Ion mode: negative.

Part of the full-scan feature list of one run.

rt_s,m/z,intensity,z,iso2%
1014,264.174,8.1e0,-,-
1015,201.861,3.4e1,-,-
1015,218.824,3.2e1,-,-
1015,135.895,2.8e1,-,-
1015,184.861,2.1e1,-,-
1015,711.494,1.2e1,-,-
1015,263.166,2.6e1,-,-
1015,467.314,2.3e1,-,-
1016,182.990,1.7e1,-,-
1016,118.901,1.6e1,-,-
1016,705.496,1.1e1,-,-
1016,525.387,6.1e0,-,-
1016,102.939,9.4e0,-,-
1017,325.186,1.8e1,-,-
1017,577.439,1.3e1,-,-
1017,831.601,8.1e0,-,-
1017,807.620,3.0e1,-,-
1017,684.512,2.1e1,-,-
1017,523.339,1.9e1,-,-
1017,573.435,1.8e1,-,-
1018,599.380,1.4e1,-,-
1018,621.360,3.3e1,-,-
1018,654.360,1.8e1,-,-
1019,573.288,3.8e1,1,-
1019,833.508,3.0e1,-,-
1019,836.522,2.4e1,-,-
1019,701.368,1.7e1,-,-
1019,143.070,1.6e1,-,-
1020,757.396,3.1e1,-,-
1020,804.417,2.0e1,-,-
1020,1151.781,1.5e1,-,-
1020,1472.892,6.3e0,-,-
1020,709.362,3.5e1,-,-
1020,339.217,1.1e1,-,-
1021,817.424,3.4e1,1,-
1021,1358.920,1.4e1,-,-
1021,934.564,1.3e1,-,-
1021,692.552,1.3e1,-,-
1021,125.900,1.2e1,-,-
1022,242.176,3.7e1,-,-
1022,759.613,2.7e1,-,-
1022,1001.250,1.1e1,-,-
1022,698.505,3.3e1,-,-
1022,123.906,1.3e1,-,-
1022,701.463,8.1e0,-,-
1023,135.894,3.7e1,-,-
1023,195.812,2.9e1,-,-
1023,132.868,2.5e1,-,-
1023,925.227,2.1e1,-,-
1023,162.841,2.0e1,-,-
1023,114.934,1.9e1,-,-
1023,866.460,1.0e1,-,-
1023,915.657,1.0e1,-,-
1023,637.141,1.7e1,-,-
1023,568.439,7.1e0,-,-
1024,439.366,1.7e1,-,-
1024,627.454,1.3e1,-,-
1024,573.180,8.5e0,-,-
1024,709.553,1.9e1,-,-
1024,102.930,1.6e1,-,-
1024,763.370,8.1e0,-,-
1025,452.407,3.4e1,-,-
1025,696.537,9.6e0,-,-
1025,911.518,2.6e1,-,-
1025,541.431,1.5e1,-,-
1026,759.611,2.7e1,-,-
1026,160.919,1.0e1,-,-
1026,681.531,1.7e1,-,-
1026,216.853,1.4e1,-,-
1026,197.804,1.0e1,-,-
1027,485.288,2.6e1,-,-
1027,150.888,1.7e1,-,-
1027,137.888,1.1e1,-,-
1028,467.337,3.5e1,-,-
1028,870.502,2.9e1,-,-
1028,220.817,1.8e1,-,-
1028,198.862,1.8e1,-,-
1028,118.926,8.8e0,-,-
1029,1049.539,2.3e1,-,-
1029,125.929,1.6e1,-,-
1029,523.346,1.6e1,-,-
1029,182.987,1.1e1,-,-
1029,677.450,9.1e0,-,-
1029,613.416,9.1e0,-,-
1030,118.900,3.2e1,-,-
1030,760.616,1.7e1,-,-
1030,618.942,6.1e0,-,-
1030,485.285,3.3e1,-,-
1030,691.536,3.0e1,-,-
1030,495.338,2.7e1,-,-
1030,235.822,1.3e1,-,-
1030,145.924,1.3e1,-,-
1030,132.993,1.2e1,-,-
1030,797.578,1.0e1,-,-
1030,723.606,6.1e0,-,-
1031,263.167,2.4e1,-,-
1031,216.847,1.6e1,-,-
1031,145.929,1.2e1,-,-
1031,915.492,1.5e1,-,-
1031,118.932,1.0e1,-,-
1032,695.544,2.3e1,-,-
1033,807.633,3.7e1,-,-
1033,102.933,1.9e1,-,-
1033,132.900,1.9e1,-,-
1033,683.502,2.9e1,-,-
1033,763.373,1.4e1,-,-
1033,936.553,1.4e1,-,-
1033,843.435,1.4e1,-,-
1033,804.407,1.2e1,-,-
1033,202.859,1.1e1,-,-
1034,184.865,2.4e1,-,-
1034,150.889,1.6e1,-,-
1034,1049.556,1.1e1,-,-
1034,160.917,8.0e0,-,-
1034,162.839,7.8e0,-,-
1035,572.430,2.7e1,-,-
1035,220.821,1.7e1,-,-
1036,692.538,1.8e1,-,-
1036,293.178,1.7e1,-,-
1036,114.935,1.2e1,-,-
1036,637.152,1.2e1,-,-
1036,739.318,7.4e0,-,-
1037,681.532,2.6e1,-,-
1037,925.231,2.5e1,-,-
1037,263.167,2.0e1,-,-
1037,493.337,1.2e1,-,-
1037,869.476,3.3e1,-,-
1037,120.899,1.1e1,-,-
1038,201.856,3.7e1,-,-
1038,1002.236,1.1e1,-,-
1038,425.102,9.1e0,-,-
1038,875.472,1.6e1,-,-
1038,132.925,9.1e0,-,-
1039,467.326,2.1e1,-,-
1039,132.872,1.8e1,-,-
1039,235.822,1.4e1,-,-
1039,1180.840,7.1e0,-,-
1039,169.879,6.1e0,-,-
1039,118.928,1.2e1,-,-
1039,710.546,9.8e0,-,-
1039,737.640,7.1e0,-,-
1040,700.508,3.1e1,-,-
1040,982.566,2.9e1,-,-
1040,713.175,2.5e1,-,-
1040,292.776,7.5e0,-,-
1041,713.186,2.2e1,-,-
1041,767.516,1.8e1,-,-
1041,162.841,1.4e1,-,-
1041,152.888,1.0e1,-,-
1042,102.939,1.4e1,-,-
1042,132.868,1.4e1,-,-
1042,466.343,3.2e1,-,-
1042,682.526,2.0e1,-,-
1042,150.891,1.4e1,-,-
1042,685.503,1.1e1,-,-
1042,675.458,7.1e0,-,-
1043,909.534,1.8e1,-,-
1043,349.229,2.0e1,-,-
1043,407.266,1.8e1,-,-
1043,197.809,1.5e1,-,-
1043,222.836,1.5e1,-,-
1043,312.834,1.2e1,-,-
1044,981.584,2.6e1,-,-
1044,684.500,2.1e1,-,-
1044,935.597,1.0e1,-,-
1044,869.453,1.6e1,-,-
1044,235.825,1.2e1,-,-
1045,118.902,3.1e1,-,-
1045,691.531,2.9e1,-,-
1045,220.824,2.1e1,-,-
1045,132.991,1.1e1,-,-
1045,759.602,3.1e1,-,-
1045,198.859,1.3e1,-,-
1046,926.212,1.5e1,-,-
1046,480.337,1.2e1,-,-
1046,216.851,1.0e1,-,-
1046,679.403,3.1e1,-,-
1046,437.343,2.6e1,-,-
1046,700.483,1.8e1,-,-
1046,722.467,1.2e1,-,-
1046,637.136,8.1e0,-,-
1047,667.513,3.1e1,-,-
1047,783.470,3.0e1,-,-
1047,925.230,2.1e1,-,-
1047,945.613,7.1e0,-,-
1047,325.181,2.3e1,-,-
1047,178.849,9.1e0,-,-
1048,1338.028,5.1e0,-,-
1048,803.379,1.2e1,-,-
1048,525.377,9.1e0,-,-
1049,669.525,3.1e1,-,-
1049,806.410,1.4e1,-,-
1049,160.917,7.1e0,-,-
1049,765.385,3.2e1,-,-
1049,863.550,2.7e1,-,-
1050,743.413,2.1e1,-,-
1050,829.449,1.0e1,-,-
1051,102.933,1.5e1,-,-
1051,349.244,1.4e1,-,-
1051,199.804,1.3e1,-,-
